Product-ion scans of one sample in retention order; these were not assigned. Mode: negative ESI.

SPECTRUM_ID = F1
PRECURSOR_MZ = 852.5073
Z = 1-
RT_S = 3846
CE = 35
793.5969 100
701.6232 7
781.4930 7
669.7537 6
//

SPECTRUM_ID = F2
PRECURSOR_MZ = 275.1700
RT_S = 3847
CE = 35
257.1582 100
//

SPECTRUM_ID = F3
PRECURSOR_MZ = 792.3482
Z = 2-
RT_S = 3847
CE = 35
1278.7147 100
1294.6183 56
1295.6154 52
1279.8660 32
290.1304 25
647.3143 25
760.5038 22
1235.8469 17
808.5693 15
305.8048 12
746.1400 12
731.5159 11
694.8960 9
742.4177 9
267.9743 9
747.3642 9
469.8342 8
1132.8314 8
//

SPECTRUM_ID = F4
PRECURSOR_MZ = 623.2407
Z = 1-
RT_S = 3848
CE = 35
460.3580 100
297.2084 45
486.4865 14
563.1911 8
283.1498 6
604.8155 5
579.1591 5
461.2632 5
320.8696 4
323.2567 4
576.8937 4
//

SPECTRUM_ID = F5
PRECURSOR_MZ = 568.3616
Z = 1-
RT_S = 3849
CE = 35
508.3865 100
//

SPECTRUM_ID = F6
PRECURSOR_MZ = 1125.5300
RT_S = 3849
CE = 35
825.1909 100
877.5660 88
1089.2843 71
1106.7852 9
//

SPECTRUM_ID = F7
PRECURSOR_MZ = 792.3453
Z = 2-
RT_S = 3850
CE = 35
1278.7770 100
1294.6996 78
681.8367 59
1295.6254 47
708.6385 31
706.7288 27
290.1773 27
698.7233 20
1279.5831 19
811.5688 14
313.4500 13
504.3104 12
755.6563 10
771.0471 9
306.1134 9
493.2664 7
694.7224 6
756.6114 6
//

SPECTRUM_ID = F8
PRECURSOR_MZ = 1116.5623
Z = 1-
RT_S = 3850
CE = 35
825.4504 100
1080.3589 54
918.8231 20
981.6885 20
1098.6141 17
594.6710 17
985.2213 12
733.3480 8
689.2422 7
652.4155 7
622.5911 7
783.3336 6
917.4390 5
//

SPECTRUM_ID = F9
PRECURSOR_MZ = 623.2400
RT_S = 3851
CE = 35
460.3568 100
297.2836 28
604.5844 16
505.2314 16
591.2618 13
607.1479 13
605.2556 11
563.3893 11
548.8143 10
295.1072 10
606.3308 9
483.5104 8
486.3005 8
536.3442 7
608.3946 7
463.2610 7
471.3579 7
576.4321 7
//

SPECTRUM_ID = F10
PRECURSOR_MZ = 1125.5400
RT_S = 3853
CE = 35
1087.7220 100
651.2410 73
1107.0518 60
1107.6770 57
885.3126 46
803.6354 29
976.6669 23
//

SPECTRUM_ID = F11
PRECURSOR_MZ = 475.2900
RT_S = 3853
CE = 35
295.2483 100
440.2206 17
429.1974 14
457.3531 12
277.3110 11
431.0543 9
460.3405 8
171.0686 7
439.1915 6
407.0850 5
404.4496 4
385.4292 4
//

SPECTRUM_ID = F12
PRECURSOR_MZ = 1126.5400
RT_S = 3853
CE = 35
612.5747 100
973.7203 82
1079.5820 79
1108.7047 43
828.6454 36
//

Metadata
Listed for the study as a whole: food metagenome, blank sample
Mass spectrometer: LTQ-FT (Thermo Fisher Scientific)
This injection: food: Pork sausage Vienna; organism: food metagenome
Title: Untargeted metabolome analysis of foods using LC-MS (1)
